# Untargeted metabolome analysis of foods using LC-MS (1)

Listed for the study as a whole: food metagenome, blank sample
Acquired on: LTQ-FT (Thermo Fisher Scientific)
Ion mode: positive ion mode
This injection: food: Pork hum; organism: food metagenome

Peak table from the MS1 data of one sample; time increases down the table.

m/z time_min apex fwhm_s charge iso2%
1063.587 48.94 6.4e4 16 - -
1446.151 48.97 1.9e5 35 - -
1051.292 48.97 9.5e4 25 - -
855.209 48.97 6.9e4 17 - -
965.519 48.97 6.8e4 39 - -
1055.016 48.97 6.7e4 14 - -
657.819 48.97 6.4e4 11 - -
579.135 48.97 6.4e4 17 - -
992.418 48.97 5.7e4 53 - -
1138.857 49.00 8.7e4 20 2 -
1124.875 49.00 7.0e4 27 - -
1204.934 49.00 6.5e4 27 - -
963.766 49.00 6.0e4 14 - -
1312.127 49.03 8.3e4 11 - -
889.942 49.03 6.7e4 16 - -
1053.021 49.06 9.7e4 43 - -
528.294 49.06 7.2e4 22 - -
1051.995 49.09 8.5e4 21 - -
994.714 49.09 6.0e4 16 - -
905.240 49.09 5.1e4 9 - -
1053.750 49.12 8.1e4 28 - -
773.138 49.12 5.5e4 20 1 -
784.552 49.15 1.1e5 9 - -
911.486 49.15 5.6e4 18 - -
1050.925 49.15 5.5e4 9 - -
1057.073 49.15 5.5e4 18 - -
773.149 49.18 1.3e5 13 1 -
784.953 49.18 1.2e5 11 - -
1139.109 49.18 1.1e5 14 1 -
784.753 49.18 1.1e5 9 - -
772.946 49.18 9.2e4 13 1 -
980.441 49.18 7.9e4 13 2 -
1054.507 49.18 7.2e4 61 - -
1124.941 49.18 6.9e4 15 - -
785.152 49.18 5.4e4 16 - -
1054.320 49.18 5.3e4 22 - -
964.601 49.18 5.3e4 32 - -
773.349 49.21 1.3e5 15 - -
966.435 49.21 1.3e5 15 2 -
773.745 49.21 1.2e5 15 - -
1192.307 49.21 9.2e4 13 - -
1107.563 49.24 1.5e5 20 1 -
773.549 49.24 1.4e5 15 - -
966.185 49.24 1.2e5 15 2 -
773.750 49.24 8.9e4 11 - -
980.189 49.24 5.4e4 13 2 -
1054.383 49.27 7.0e4 11 - -
967.185 49.27 6.3e4 20 - -
980.796 49.27 5.9e4 18 1 -
1054.445 49.27 5.5e4 22 - -
1060.314 49.30 7.0e4 20 - -
1293.861 49.33 1.3e5 9 - -
1294.362 49.33 7.0e4 16 - -
1293.609 49.33 5.8e4 11 2 -
1060.063 49.36 6.0e4 18 2 -
992.712 49.36 5.1e4 22 - -
1060.814 49.39 5.5e4 20 - -
1124.806 49.42 6.6e4 9 - -
520.105 49.45 6.9e4 21 - -
519.090 49.45 5.3e4 28 - -
780.434 49.48 1.3e5 14 2 -
614.060 49.48 5.5e4 25 - -
1054.629 49.51 6.1e4 17 - -
981.033 49.54 6.0e4 25 2 -
829.967 49.54 5.4e4 16 2 -
1155.120 49.54 5.1e4 29 - -
964.101 49.56 5.9e4 22 - -
744.916 49.59 5.9e4 14 2 -
1295.631 49.62 1.1e5 16 1 32
959.523 49.62 1.0e5 18 1 -
648.317 49.65 8.9e4 16 2 -
878.650 49.65 6.9e4 24 - -
1051.455 49.71 5.8e4 27 - -
883.480 49.71 5.2e4 19 2 -
1050.778 49.71 5.1e4 30 - -
753.412 49.74 6.4e4 11 - -
570.340 49.77 1.8e5 25 1 -
753.267 49.77 7.2e4 19 - -
878.483 49.77 5.5e4 17 2 -
938.006 49.80 2.0e5 13 2 -
753.559 49.80 6.1e4 11 - -
625.672 49.80 5.2e4 13 3 -
878.816 49.87 5.9e4 20 3 -
983.486 49.90 5.7e4 15 3 -
869.959 49.96 6.6e4 13 2 -
906.749 49.96 5.2e4 15 2 -
805.438 49.99 1.1e5 12 2 -
1091.566 50.02 1.0e5 20 1 22
1155.020 50.02 5.2e4 49 - -
1018.053 50.02 5.2e4 11 2 -
994.433 50.22 1.3e5 16 1 17
1154.920 50.22 5.2e4 15 - -
931.266 50.26 1.5e5 15 2 -
931.516 50.29 1.7e5 15 1 -
959.985 50.29 9.5e4 17 2 -
932.018 50.29 7.8e4 14 - -
1051.567 50.29 5.6e4 21 - -
931.016 50.29 5.3e4 15 - -
1098.583 50.35 6.0e4 21 2 -
876.969 50.35 5.9e4 14 2 -
